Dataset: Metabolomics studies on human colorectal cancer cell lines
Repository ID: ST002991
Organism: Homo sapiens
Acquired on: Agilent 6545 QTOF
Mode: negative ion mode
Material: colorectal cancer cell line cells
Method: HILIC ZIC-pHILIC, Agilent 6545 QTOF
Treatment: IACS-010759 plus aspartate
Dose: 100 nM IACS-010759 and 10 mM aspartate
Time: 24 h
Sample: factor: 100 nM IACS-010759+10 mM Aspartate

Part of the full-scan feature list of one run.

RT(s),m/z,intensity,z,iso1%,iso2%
524,494.993,4.6e3,-,-,-
524,253.020,3.5e3,-,-,-
524,331.000,3.3e3,-,-,-
524,380.998,2.3e3,-,-,-
525,418.099,6.6e3,-,-,-
525,187.077,5.1e3,-,-,-
525,200.002,5.8e3,-,-,-
526,391.093,3.3e3,-,-,-
527,200.019,3.1e3,-,-,-
527,138.941,2.4e3,-,-,-
527,323.078,2.3e3,-,-,-
527,189.034,3.9e3,-,-,-
528,594.989,3.4e3,-,-,-
528,380.904,2.4e3,-,-,-
529,247.455,3.8e3,-,-,-
529,694.984,2.3e3,-,-,-
531,247.460,3.8e3,-,-,-
531,434.123,3.5e3,-,-,-
532,295.001,2.9e3,-,-,-
533,416.111,6.6e3,-,-,-
533,189.047,2.6e3,-,-,-
534,799.134,3.2e3,-,-,-
534,293.197,2.6e3,-,-,-
536,347.103,3.3e3,-,-,-
536,437.088,2.5e3,-,-,-
536,217.119,2.5e3,-,-,-
536,199.006,2.2e3,-,-,-
537,120.053,5.5e3,-,-,-
537,451.078,2.3e3,-,-,-
540,603.987,2.9e3,-,-,-
541,418.099,6.7e3,-,-,-
541,250.979,2.4e3,-,-,-
542,436.087,9.2e3,-,-,-
542,233.039,4.1e3,-,-,-
542,251.034,2.9e3,-,-,-
543,494.992,4.6e3,-,-,-
544,339.220,3.1e3,-,-,-
544,220.936,2.7e3,-,-,-
544,353.100,2.8e3,-,-,-
545,87.008,3.0e3,-,-,-
